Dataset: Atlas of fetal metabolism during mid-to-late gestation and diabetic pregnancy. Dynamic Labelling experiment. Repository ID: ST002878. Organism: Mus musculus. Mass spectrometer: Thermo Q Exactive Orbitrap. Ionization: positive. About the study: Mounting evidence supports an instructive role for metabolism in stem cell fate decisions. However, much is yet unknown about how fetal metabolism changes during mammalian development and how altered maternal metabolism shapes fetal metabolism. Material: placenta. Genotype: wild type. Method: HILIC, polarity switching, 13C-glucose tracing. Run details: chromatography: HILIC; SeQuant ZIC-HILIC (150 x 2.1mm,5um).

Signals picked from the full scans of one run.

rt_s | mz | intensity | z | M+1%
572 | 827.753 | 3.5e4 | 1 | 61
572 | 994.106 | 2.6e4 | - | -
572 | 226.904 | 2.6e4 | - | -
572 | 993.103 | 2.1e4 | - | -
572 | 705.183 | 1.3e4 | - | -
572 | 621.944 | 1.3e4 | - | -
572 | 900.295 | 1.2e4 | - | -
572 | 711.190 | 1.0e4 | - | -
572 | 809.166 | 9.7e3 | - | -
572 | 832.083 | 7.9e3 | - | -
572 | 290.883 | 6.4e3 | - | -
572 | 335.157 | 5.2e3 | - | -
572 | 264.889 | 3.7e3 | - | -
572 | 191.164 | 3.6e3 | - | -
575 | 144.927 | 6.8e4 | - | -
575 | 744.080 | 6.2e4 | 1 | 25
575 | 621.818 | 3.3e4 | - | -
575 | 621.067 | 2.8e4 | 1 | 21
575 | 372.544 | 1.5e4 | - | -
575 | 242.907 | 1.1e4 | - | -
575 | 266.896 | 9.9e3 | - | -
575 | 446.167 | 5.6e3 | - | -
575 | 146.925 | 4.8e3 | - | -
575 | 150.112 | 4.7e3 | - | -
579 | 234.917 | 3.3e4 | - | -
579 | 274.910 | 1.8e4 | - | -
579 | 212.033 | 1.6e4 | - | -
579 | 156.948 | 1.3e4 | - | -
579 | 166.975 | 9.4e3 | - | -
579 | 340.881 | 8.2e3 | - | -
579 | 252.024 | 6.1e3 | - | -
579 | 332.868 | 5.5e3 | - | -
582 | 404.024 | 3.8e4 | - | -
582 | 260.196 | 3.3e4 | - | -
582 | 230.964 | 3.1e4 | - | -
582 | 221.149 | 2.4e4 | - | -
582 | 252.945 | 1.8e4 | - | -
582 | 426.006 | 1.1e4 | - | -
582 | 161.128 | 7.2e3 | - | -
586 | 140.994 | 4.7e4 | - | -
586 | 208.982 | 4.5e4 | - | -
586 | 148.060 | 3.2e4 | - | -
586 | 279.093 | 2.2e4 | - | -
586 | 305.097 | 9.9e3 | - | -
586 | 250.045 | 6.1e3 | - | -
586 | 240.170 | 4.9e3 | - | -
589 | 212.107 | 6.9e4 | - | -
589 | 327.079 | 3.4e4 | - | -
589 | 212.111 | 1.5e4 | - | -
589 | 799.053 | 1.4e4 | - | -
589 | 423.182 | 1.3e4 | - | -
589 | 230.247 | 1.0e4 | - | -
589 | 236.081 | 9.8e3 | - | -
589 | 228.123 | 9.1e3 | - | -
589 | 870.305 | 8.9e3 | - | -
589 | 220.132 | 7.4e3 | - | -
589 | 234.185 | 7.1e3 | - | -
589 | 100.040 | 6.4e3 | - | -
589 | 146.081 | 6.3e3 | - | -
589 | 536.163 | 6.2e3 | - | -
589 | 80.025 | 5.5e3 | - | -
589 | 140.070 | 4.9e3 | - | -
589 | 141.102 | 4.1e3 | - | -
592 | 444.030 | 7.8e4 | 1 | 12
592 | 130.050 | 7.7e4 | - | -
592 | 651.113 | 7.6e4 | - | -
592 | 755.088 | 7.3e4 | 1 | 34
592 | 733.107 | 6.6e4 | 1 | 28
592 | 669.077 | 6.4e4 | 1 | 43
592 | 213.094 | 5.5e4 | - | -
592 | 679.103 | 5.4e4 | 1 | 23
592 | 188.175 | 5.3e4 | 1 | 12
592 | 711.124 | 5.2e4 | - | -
592 | 590.088 | 4.5e4 | - | -
592 | 70.570 | 4.1e4 | - | -
592 | 159.113 | 3.5e4 | - | -
592 | 777.070 | 3.1e4 | - | -
592 | 275.566 | 2.8e4 | - | -
592 | 142.086 | 2.7e4 | - | -
592 | 892.287 | 2.7e4 | 1 | 39
592 | 168.069 | 2.5e4 | - | -
592 | 484.275 | 2.4e4 | - | -
592 | 190.107 | 2.4e4 | - | -
592 | 248.076 | 2.4e4 | - | -
592 | 315.079 | 2.2e4 | - | -
592 | 298.569 | 2.1e4 | - | -
592 | 262.050 | 2.0e4 | - | -
592 | 348.069 | 1.9e4 | - | -
592 | 126.091 | 1.9e4 | - | -
592 | 185.077 | 1.9e4 | - | -
592 | 701.083 | 1.8e4 | - | -
592 | 154.086 | 1.6e4 | - | -
592 | 466.012 | 1.3e4 | - | -
592 | 667.080 | 1.1e4 | - | -
592 | 158.081 | 1.1e4 | - | -
592 | 237.195 | 9.6e3 | - | -
592 | 213.159 | 9.5e3 | - | -
592 | 222.112 | 9.5e3 | - | -
592 | 153.102 | 8.1e3 | - | -
592 | 230.095 | 7.8e3 | - | -
592 | 723.067 | 6.9e3 | - | -
592 | 209.060 | 6.8e3 | - | -
592 | 234.133 | 6.7e3 | - | -
592 | 125.060 | 4.7e3 | - | -
592 | 101.071 | 4.6e3 | - | -
592 | 262.897 | 4.5e3 | - | -
592 | 332.184 | 4.2e3 | - | -
595 | 556.136 | 7.2e4 | - | -
595 | 190.050 | 4.1e4 | - | -
595 | 846.306 | 4.0e4 | 1 | 40
595 | 400.144 | 3.9e4 | - | -
595 | 194.117 | 3.6e4 | - | -
595 | 829.279 | 3.4e4 | 1 | 28
595 | 278.572 | 3.4e4 | - | -
595 | 313.063 | 3.0e4 | - | -
595 | 338.341 | 2.5e4 | 1 | 31
595 | 134.045 | 2.0e4 | - | -
595 | 309.165 | 1.8e4 | - | -
595 | 875.037 | 1.6e4 | - | -
595 | 234.072 | 1.5e4 | - | -
595 | 183.965 | 1.1e4 | - | -
595 | 112.076 | 8.8e3 | - | -
595 | 226.107 | 7.1e3 | - | -
595 | 119.085 | 6.6e3 | - | -
595 | 314.178 | 6.6e3 | - | -
595 | 185.153 | 6.4e3 | - | -
595 | 137.025 | 5.2e3 | - | -
595 | 811.267 | 5.1e3 | - | -
595 | 87.056 | 4.7e3 | - | -
595 | 225.123 | 4.7e3 | - | -
595 | 171.101 | 4.1e3 | - | -
599 | 262.887 | 4.2e4 | - | -
599 | 851.261 | 3.8e4 | 1 | 34
599 | 204.913 | 3.4e4 | - | -
599 | 284.869 | 2.6e4 | - | -
599 | 130.086 | 2.6e4 | - | -
599 | 180.894 | 2.0e4 | - | -
599 | 112.108 | 1.5e4 | - | -
599 | 263.087 | 1.5e4 | - | -
599 | 386.231 | 1.5e4 | - | -
599 | 306.851 | 1.5e4 | - | -
599 | 354.025 | 1.4e4 | - | -
599 | 245.076 | 9.4e3 | - | -
599 | 220.886 | 9.1e3 | - | -
599 | 790.570 | 8.5e3 | - | -
599 | 130.123 | 8.1e3 | - | -
599 | 166.916 | 7.7e3 | - | -
599 | 790.648 | 7.7e3 | - | -
599 | 212.062 | 6.5e3 | - | -
599 | 306.860 | 6.1e3 | - | -
599 | 124.076 | 5.2e3 | - | -
599 | 114.128 | 4.8e3 | - | -
602 | 355.018 | 2.9e4 | - | -
602 | 227.115 | 1.9e4 | - | -
602 | 284.878 | 1.4e4 | - | -
602 | 285.068 | 5.6e3 | - | -
602 | 83.086 | 4.2e3 | - | -
606 | 207.972 | 9.4e3 | - | -
609 | 142.948 | 5.4e4 | - | -
609 | 250.891 | 1.4e4 | - | -
609 | 180.904 | 1.2e4 | - | -
609 | 202.885 | 9.9e3 | - | -
609 | 242.878 | 9.8e3 | - | -
609 | 160.901 | 8.7e3 | - | -
609 | 249.071 | 8.2e3 | - | -
609 | 284.888 | 6.1e3 | - | -
609 | 306.870 | 4.9e3 | - | -
609 | 376.017 | 4.0e3 | - | -
609 | 282.870 | 3.8e3 | - | -
609 | 212.164 | 3.5e3 | - | -
609 | 151.086 | 3.2e3 | - | -
612 | 186.912 | 5.1e4 | - | -
612 | 226.904 | 3.4e4 | - | -
612 | 266.896 | 1.5e4 | - | -
612 | 112.108 | 1.5e4 | - | -
612 | 124.937 | 8.8e3 | - | -
612 | 356.855 | 6.1e3 | - | -
612 | 234.088 | 5.6e3 | - | -
612 | 130.032 | 3.2e3 | - | -
612 | 208.939 | 3.1e3 | - | -
612 | 78.956 | 2.8e3 | - | -
616 | 338.029 | 2.3e4 | - | -
616 | 147.113 | 9.2e3 | - | -
616 | 354.035 | 7.8e3 | - | -
616 | 184.920 | 6.9e3 | - | -
616 | 204.922 | 6.6e3 | - | -
616 | 146.925 | 6.5e3 | - | -
616 | 262.906 | 5.8e3 | - | -
616 | 238.179 | 4.4e3 | - | -
616 | 247.964 | 4.4e3 | - | -
616 | 446.844 | 3.9e3 | - | -
616 | 246.921 | 3.7e3 | - | -
616 | 398.839 | 3.7e3 | - | -
616 | 99.081 | 3.4e3 | - | -
616 | 230.916 | 3.2e3 | - | -
616 | 93.070 | 2.8e3 | - | -
619 | 290.883 | 9.7e3 | - | -
619 | 228.006 | 4.2e3 | - | -
619 | 212.114 | 3.9e3 | - | -
619 | 357.988 | 3.6e3 | - | -
619 | 237.076 | 2.7e3 | - | -
619 | 224.127 | 2.7e3 | - | -
623 | 628.065 | 7.1e4 | 1 | 20
623 | 650.046 | 5.4e4 | - | -
623 | 466.012 | 4.2e4 | - | -
623 | 188.115 | 4.0e4 | - | -
623 | 445.163 | 3.6e4 | 1 | 14
623 | 672.028 | 2.7e4 | - | -
623 | 375.223 | 2.1e4 | - | -
623 | 213.094 | 2.1e4 | - | -
623 | 152.056 | 1.6e4 | - | -
623 | 234.064 | 6.6e3 | - | -
623 | 133.101 | 3.6e3 | - | -
623 | 225.184 | 2.8e3 | - | -
623 | 115.050 | 2.7e3 | - | -
626 | 204.123 | 7.5e4 | - | -
626 | 132.077 | 6.9e4 | - | -
626 | 102.128 | 2.3e4 | - | -
626 | 487.994 | 2.0e4 | - | -
626 | 258.110 | 1.5e4 | - | -
626 | 509.976 | 1.2e4 | - | -
626 | 252.144 | 3.2e3 | - | -
626 | 136.112 | 3.0e3 | - | -
626 | 129.127 | 2.9e3 | - | -
626 | 137.065 | 2.9e3 | - | -
626 | 168.102 | 2.7e3 | - | -
630 | 506.956 | 3.6e4 | - | -
630 | 528.938 | 2.6e4 | - | -
630 | 502.001 | 2.5e4 | - | -
630 | 550.920 | 1.6e4 | - | -
630 | 317.996 | 5.0e3 | - | -
630 | 158.096 | 3.7e3 | - | -
630 | 344.227 | 3.4e3 | - | -
630 | 103.087 | 3.3e3 | - | -
630 | 167.143 | 2.5e3 | - | -
630 | 286.273 | 2.3e3 | - | -
633 | 111.092 | 4.1e3 | - | -
637 | 205.129 | 3.9e4 | - | -
637 | 306.074 | 1.1e4 | - | -
637 | 316.187 | 4.3e3 | - | -
637 | 128.082 | 2.5e3 | - | -
640 | 537.097 | 2.0e4 | - | -
640 | 386.925 | 1.0e4 | - | -
640 | 296.935 | 6.4e3 | - | -
640 | 234.089 | 5.7e3 | - | -
640 | 243.026 | 5.3e3 | - | -
640 | 199.096 | 3.5e3 | - | -
640 | 253.179 | 3.3e3 | - | -
640 | 138.091 | 3.2e3 | - | -
640 | 194.137 | 3.2e3 | - | -
640 | 262.143 | 3.0e3 | - | -
640 | 121.065 | 2.8e3 | - | -
640 | 244.132 | 2.4e3 | - | -
644 | 258.979 | 8.0e4 | - | -
644 | 280.961 | 4.1e4 | - | -
644 | 483.990 | 2.8e4 | - | -
644 | 154.969 | 2.4e4 | - | -
644 | 252.971 | 2.2e4 | - | -
644 | 451.006 | 2.1e4 | - | -
644 | 210.061 | 1.8e4 | - | -
644 | 320.954 | 1.7e4 | - | -
644 | 472.987 | 1.6e4 | - | -
644 | 289.980 | 1.5e4 | - | -
644 | 230.990 | 1.5e4 | - | -
644 | 147.029 | 1.4e4 | - | -
644 | 448.085 | 1.2e4 | - | -
644 | 356.956 | 1.2e4 | - | -
644 | 274.953 | 1.2e4 | - | -
644 | 378.938 | 1.2e4 | - | -
644 | 132.987 | 7.9e3 | - | -
644 | 283.282 | 7.5e3 | - | -
644 | 505.972 | 6.4e3 | - | -
644 | 194.098 | 5.8e3 | - | -
644 | 470.066 | 4.6e3 | - | -
644 | 277.094 | 4.4e3 | - | -
644 | 186.185 | 3.4e3 | - | -
644 | 88.022 | 2.7e3 | - | -
644 | 124.097 | 2.6e3 | - | -
647 | 109.076 | 5.3e4 | - | -
651 | 328.074 | 2.5e4 | - | -
651 | 341.002 | 1.8e4 | - | -
651 | 186.160 | 9.1e3 | - | -
651 | 121.028 | 2.9e3 | - | -
654 | 322.992 | 6.3e4 | - | -
654 | 371.603 | 3.7e4 | - | -
654 | 306.092 | 2.7e4 | - | -
654 | 742.199 | 2.4e4 | - | -
654 | 362.984 | 2.1e4 | - | -
654 | 384.966 | 1.3e4 | - | -
654 | 148.060 | 1.2e4 | - | -
654 | 406.948 | 1.2e4 | - | -
654 | 617.104 | 7.8e3 | - | -
654 | 227.200 | 3.1e3 | - | -
654 | 139.086 | 2.7e3 | - | -
654 | 151.050 | 2.4e3 | - | -
657 | 266.966 | 4.2e4 | - | -
657 | 288.948 | 1.6e4 | - | -
657 | 332.911 | 9.0e3 | - | -
657 | 168.989 | 7.1e3 | - | -
657 | 556.100 | 6.5e3 | - | -
657 | 213.184 | 3.2e3 | - | -
660 | 310.929 | 1.2e4 | - | -
660 | 354.893 | 5.1e3 | - | -
660 | 80.948 | 3.7e3 | - | -
660 | 306.870 | 3.5e3 | - | -
660 | 247.964 | 3.0e3 | - | -
660 | 128.958 | 2.7e3 | - | -
664 | 204.147 | 1.0e4 | - | -
664 | 158.129 | 6.0e3 | - | -
664 | 171.100 | 3.4e3 | - | -
664 | 292.035 | 3.2e3 | - | -
664 | 157.133 | 3.0e3 | - | -
664 | 174.112 | 2.8e3 | - | -
664 | 204.913 | 2.8e3 | - | -
664 | 197.117 | 2.7e3 | - | -
664 | 137.071 | 2.5e3 | - | -
664 | 202.107 | 2.2e3 | - | -
667 | 161.128 | 8.1e3 | - | -
667 | 115.123 | 4.4e3 | - | -
667 | 231.133 | 2.8e3 | - | -
667 | 222.888 | 2.6e3 | - | -
667 | 128.948 | 2.5e3 | - | -
667 | 168.102 | 2.2e3 | - | -
671 | 332.868 | 7.4e3 | - | -
671 | 244.870 | 4.0e3 | - | -
674 | 95.086 | 3.7e4 | - | -
674 | 301.152 | 1.5e4 | - | -
674 | 292.875 | 6.7e3 | - | -
674 | 218.149 | 3.2e3 | - | -
674 | 294.873 | 2.6e3 | - | -
674 | 156.980 | 2.4e3 | - | -
674 | 447.345 | 2.2e3 | - | -
678 | 213.121 | 7.6e3 | - | -
678 | 444.269 | 5.2e3 | - | -
678 | 122.027 | 4.4e3 | - | -
678 | 140.037 | 3.9e3 | - | -
678 | 120.056 | 2.7e3 | - | -
681 | 115.087 | 4.6e4 | - | -
681 | 155.079 | 1.1e4 | - | -
681 | 177.061 | 1.0e4 | - | -
681 | 250.038 | 9.9e3 | - | -
681 | 163.107 | 4.1e3 | - | -
681 | 172.169 | 3.1e3 | - | -
681 | 130.032 | 2.9e3 | - | -
684 | 405.008 | 2.2e4 | - | -
684 | 279.685 | 1.5e4 | 2 | 48
684 | 153.066 | 3.0e3 | - | -
688 | 523.996 | 6.5e4 | - | -
688 | 545.978 | 1.8e4 | - | -
688 | 499.078 | 1.7e4 | - | -
688 | 567.960 | 1.4e4 | - | -
688 | 239.113 | 7.6e3 | - | -
688 | 589.942 | 7.6e3 | - | -
688 | 611.922 | 4.3e3 | - | -
688 | 78.956 | 2.7e3 | - | -
692 | 145.133 | 9.2e3 | - | -
692 | 206.067 | 3.2e3 | - | -
692 | 249.184 | 2.5e3 | - | -
692 | 88.022 | 2.4e3 | - | -
695 | 341.002 | 1.4e4 | - | -
695 | 714.641 | 8.2e3 | - | -
695 | 127.050 | 4.8e3 | - | -
695 | 240.170 | 4.1e3 | - | -
695 | 261.159 | 2.8e3 | - | -
695 | 171.120 | 2.7e3 | - | -
695 | 188.091 | 2.5e3 | - | -
695 | 265.918 | 2.5e3 | - | -
699 | 252.024 | 1.7e4 | - | -
699 | 362.022 | 8.5e3 | - | -
699 | 175.144 | 7.1e3 | - | -
699 | 112.076 | 6.9e3 | - | -
699 | 304.881 | 5.0e3 | - | -
699 | 246.921 | 3.7e3 | - | -
699 | 344.890 | 3.7e3 | - | -
699 | 714.472 | 3.6e3 | 3 | 109
699 | 300.884 | 3.4e3 | - | -
699 | 306.870 | 3.2e3 | - | -
699 | 156.990 | 3.2e3 | - | -
699 | 282.870 | 3.1e3 | - | -
699 | 299.257 | 3.1e3 | - | -
699 | 136.087 | 2.4e3 | - | -
702 | 274.909 | 4.8e4 | - | -
702 | 340.881 | 2.2e4 | - | -
702 | 220.925 | 1.3e4 | - | -
702 | 714.725 | 1.0e4 | - | -
702 | 317.996 | 6.7e3 | - | -
702 | 356.855 | 5.6e3 | - | -
702 | 202.933 | 4.7e3 | - | -
702 | 171.100 | 4.1e3 | - | -
702 | 467.985 | 3.3e3 | - | -
702 | 346.880 | 3.1e3 | - | -
702 | 85.076 | 2.7e3 | - | -
705 | 234.917 | 7.3e4 | - | -
705 | 130.086 | 6.8e4 | - | -
705 | 168.946 | 4.2e4 | - | -
705 | 190.157 | 1.4e4 | - | -
705 | 296.051 | 1.4e4 | - | -
705 | 144.138 | 1.2e4 | - | -
705 | 380.873 | 9.6e3 | - | -
705 | 233.149 | 6.7e3 | - | -
